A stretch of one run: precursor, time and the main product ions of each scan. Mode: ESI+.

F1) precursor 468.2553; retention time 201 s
(95.0615,4%)
(110.0692,3%)
(113.0989,3%)
(132.0834,3%)
(147.0761,4%)
(158.0616,3%)
(164.0806,3%)
(181.1143,3%)
(184.1096,4%)
(197.0805,3%)
(197.1073,3%)
(210.1377,4%)
(211.1263,11%)
(212.1339,11%)
(226.1467,5%)
(239.1145,3%)
(252.9684,4%)
(269.1278,10%)
(270.1351,7%)
(271.1417,8%)
(285.0923,3%)
(285.1601,22%)
(301.0237,5%)
(301.2126,4%)
(328.9763,3%)
(343.1684,21%)
(344.1411,4%)
(344.1750,79%)
(345.1818,28%)
(346.1940,5%)
(347.2261,3%)
(387.2015,3%)
(391.0095,4%)
(447.2946,4%)
(466.1671,4%)
(468.2523,100%)

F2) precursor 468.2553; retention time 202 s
(84.0459,2%)
(86.0958,2%)
(143.0702,2%)
(180.1025,2%)
(188.0653,2%)
(196.1007,3%)
(211.1221,4%)
(212.1310,3%)
(225.1414,5%)
(226.1423,2%)
(227.1560,2%)
(241.1779,2%)
(261.1728,2%)
(269.1368,6%)
(270.1381,3%)
(270.1687,2%)
(272.1495,3%)
(283.1413,3%)
(285.1624,20%)
(292.9653,3%)
(303.1731,2%)
(320.0284,2%)
(320.1365,3%)
(343.1659,15%)
(344.1758,41%)
(345.1802,15%)
(346.1862,3%)
(353.2378,2%)
(366.1261,2%)
(375.7198,2%)
(409.0510,3%)
(416.1144,2%)
(432.6899,2%)
(443.1820,4%)
(466.2312,4%)
(468.2537,100%)

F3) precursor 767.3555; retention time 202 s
(157.1000,7%)
(158.9653,7%)
(164.0738,6%)
(193.0476,6%)
(211.0850,7%)
(261.0096,8%)
(272.0566,6%)
(316.9927,7%)
(333.0559,8%)
(343.1686,21%)
(359.6633,8%)
(385.1793,9%)
(413.1804,6%)
(419.0092,10%)
(439.2604,6%)
(441.4429,8%)
(457.1872,6%)
(489.0020,7%)
(492.7486,7%)
(497.5254,9%)
(497.6036,8%)
(500.3902,6%)
(519.2016,100%)
(520.1411,8%)
(520.2116,19%)
(531.5467,9%)
(532.8913,6%)
(570.8696,7%)
(588.6316,10%)
(600.6884,7%)
(617.7795,7%)
(649.4042,9%)
(654.1578,7%)
(698.2359,7%)
(730.5380,8%)
(765.3397,16%)

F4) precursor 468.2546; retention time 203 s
(110.0725,4%)
(159.0230,3%)
(178.0842,3%)
(180.1014,4%)
(181.0835,3%)
(181.1009,3%)
(185.0984,3%)
(197.0833,5%)
(197.1162,4%)
(211.1274,6%)
(212.1351,4%)
(225.1345,9%)
(239.1589,4%)
(267.1367,3%)
(269.1295,8%)
(270.1423,7%)
(271.1457,8%)
(277.1093,3%)
(284.1541,5%)
(285.1653,24%)
(286.1620,4%)
(302.0194,3%)
(303.1687,8%)
(322.1550,4%)
(325.1337,3%)
(343.1661,19%)
(344.1769,72%)
(345.1758,15%)
(346.1394,6%)
(369.2219,3%)
(391.4558,4%)
(416.9820,4%)
(431.4553,3%)
(452.1584,4%)
(465.3004,4%)
(468.2534,100%)

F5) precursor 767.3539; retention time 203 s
(164.0747,4%)
(175.0353,3%)
(191.0723,4%)
(215.2335,4%)
(271.9781,4%)
(308.1412,4%)
(325.1439,7%)
(348.2174,4%)
(365.0959,3%)
(385.1739,10%)
(391.8660,4%)
(432.1475,3%)
(459.1930,3%)
(485.7805,7%)
(501.1834,14%)
(501.4080,4%)
(502.3642,5%)
(519.0261,5%)
(519.2039,100%)
(520.2040,33%)
(521.2053,5%)
(522.2111,5%)
(522.6297,4%)
(565.0561,3%)
(567.2341,5%)
(567.4996,4%)
(578.9514,4%)
(591.5624,4%)
(633.1915,6%)
(643.2753,8%)
(721.0208,4%)
(747.3232,5%)
(764.1532,4%)
(765.3204,10%)
(765.3574,7%)
(767.3555,61%)

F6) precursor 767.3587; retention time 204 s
(195.1087,3%)
(222.1374,3%)
(259.0977,2%)
(265.1353,2%)
(308.9993,2%)
(325.1484,3%)
(343.1748,3%)
(344.1768,3%)
(373.1531,3%)
(385.1826,5%)
(419.1367,3%)
(439.1973,4%)
(460.2100,3%)
(473.1999,3%)
(475.0783,2%)
(501.1894,3%)
(502.1857,3%)
(502.6549,2%)
(519.2038,100%)
(520.2043,31%)
(521.2070,6%)
(544.7517,2%)
(545.9946,2%)
(614.2224,2%)
(634.5667,2%)
(640.7271,2%)
(642.2715,4%)
(643.2707,4%)
(656.1348,2%)
(674.9969,2%)
(748.3045,2%)
(749.3469,4%)
(765.3462,4%)
(767.3585,89%)

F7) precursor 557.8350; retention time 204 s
(89.0593,42%)
(110.0715,39%)
(133.0870,100%)
(156.0815,43%)
(161.0910,34%)
(178.9504,35%)
(185.1356,42%)
(202.9629,44%)
(210.1187,48%)
(218.1070,39%)
(222.1189,38%)
(227.0835,33%)
(232.9851,34%)
(238.9841,46%)
(241.0880,33%)
(256.9767,46%)
(257.0836,33%)
(279.9687,42%)
(288.1483,32%)
(291.1259,41%)
(315.1218,53%)
(321.1372,39%)
(355.1465,34%)
(357.0632,37%)
(360.8359,34%)
(404.1929,38%)
(445.3327,33%)
(471.1740,43%)
(472.1747,49%)
(507.0727,38%)
(524.8344,38%)
(534.8013,37%)
(538.8443,35%)
(555.2464,35%)
(556.2287,56%)
(557.8322,53%)

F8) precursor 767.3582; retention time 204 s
(80.9407,2%)
(211.1092,2%)
(225.1406,4%)
(253.1291,2%)
(269.1277,3%)
(284.1507,2%)
(299.1756,3%)
(343.1706,13%)
(344.1739,3%)
(386.1749,3%)
(400.0876,2%)
(408.3810,2%)
(464.0921,2%)
(467.2413,3%)
(501.1887,3%)
(502.1988,5%)
(519.2034,70%)
(520.1406,2%)
(520.2050,25%)
(521.2092,6%)
(536.0027,2%)
(582.7684,2%)
(591.3256,2%)
(613.8042,3%)
(623.0760,2%)
(626.0394,2%)
(642.2690,6%)
(643.2805,5%)
(644.2874,2%)
(645.2847,3%)
(749.3464,3%)
(753.5242,2%)
(764.3469,2%)
(764.7864,3%)
(765.3419,6%)
(767.3600,100%)

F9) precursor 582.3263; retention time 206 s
(130.0518,8%)
(137.0678,8%)
(140.0195,8%)
(143.1348,8%)
(156.0437,8%)
(161.1362,9%)
(162.0868,9%)
(177.1107,10%)
(220.0611,8%)
(225.1411,8%)
(232.1302,8%)
(254.1454,10%)
(266.9560,7%)
(269.1342,8%)
(283.1529,11%)
(302.1239,8%)
(355.2385,8%)
(379.9044,9%)
(381.1021,7%)
(382.0153,7%)
(407.1013,7%)
(431.3342,7%)
(436.0924,7%)
(440.8350,9%)
(486.1534,9%)
(495.7433,9%)
(508.2706,7%)
(526.0268,9%)
(535.0955,7%)
(537.2417,8%)
(560.2250,7%)
(571.2542,8%)
(579.3596,13%)
(579.8479,8%)
(580.0087,8%)
(582.3250,100%)

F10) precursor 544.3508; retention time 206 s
(124.0870,62%)
(126.0982,65%)
(156.0761,42%)
(160.9468,40%)
(163.1169,44%)
(185.9836,56%)
(188.1428,44%)
(200.1451,53%)
(220.0309,55%)
(224.9756,49%)
(244.1279,42%)
(256.2086,53%)
(265.0424,56%)
(279.2127,42%)
(298.1485,44%)
(301.1474,40%)
(335.0871,45%)
(339.9431,53%)
(366.0654,40%)
(377.0449,53%)
(378.2104,65%)
(378.9935,49%)
(385.6780,42%)
(435.1198,51%)
(436.0723,42%)
(443.1957,67%)
(448.4645,40%)
(466.1285,53%)
(471.3518,53%)
(487.9496,45%)
(524.8633,56%)
(525.7301,42%)
(526.3264,100%)
(527.3357,82%)
(535.8016,42%)
(541.3498,49%)

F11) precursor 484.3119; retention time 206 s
(110.0704,3%)
(139.0418,2%)
(158.9977,2%)
(160.0371,2%)
(178.1335,2%)
(184.9955,2%)
(204.9929,2%)
(209.1330,2%)
(233.1419,3%)
(235.0899,2%)
(273.1059,2%)
(277.1056,2%)
(297.1089,2%)
(301.1042,2%)
(306.1263,2%)
(326.1381,2%)
(326.1896,2%)
(335.2364,2%)
(359.1634,2%)
(364.8379,2%)
(368.3683,2%)
(391.2285,2%)
(403.1465,2%)
(431.3201,2%)
(437.0333,2%)
(439.1175,2%)
(439.4874,3%)
(441.0169,2%)
(447.1000,2%)
(449.9572,2%)
(466.3150,4%)
(467.2974,3%)
(477.5020,2%)
(482.2044,3%)
(482.2994,4%)
(484.3098,100%)

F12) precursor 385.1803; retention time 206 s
(85.0300,14%)
(97.0283,10%)
(110.0604,10%)
(113.0246,9%)
(120.0846,7%)
(121.0205,10%)
(121.0991,8%)
(124.0777,15%)
(126.0368,12%)
(131.0015,9%)
(134.9740,10%)
(144.0137,8%)
(164.0775,10%)
(166.0825,8%)
(178.1320,10%)
(181.0408,9%)
(194.0048,10%)
(199.9847,8%)
(217.0425,8%)
(223.1257,8%)
(228.0966,8%)
(238.9474,9%)
(247.0767,9%)
(255.1172,14%)
(265.1294,12%)
(307.0834,9%)
(307.1266,8%)
(322.0722,13%)
(326.1529,14%)
(334.9836,9%)
(340.9982,8%)
(343.1644,8%)
(349.1603,10%)
(357.2452,10%)
(378.9224,13%)
(385.1786,100%)

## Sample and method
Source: Homo sapiens
Mass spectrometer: impact
Sample: clinical group: healthy; material: feces; method: C18 reverse phase, ESI positive, Maxis Impact HD; time: day 18; extract: ethanol-water (9:1)
Study: Malawi Legume Study
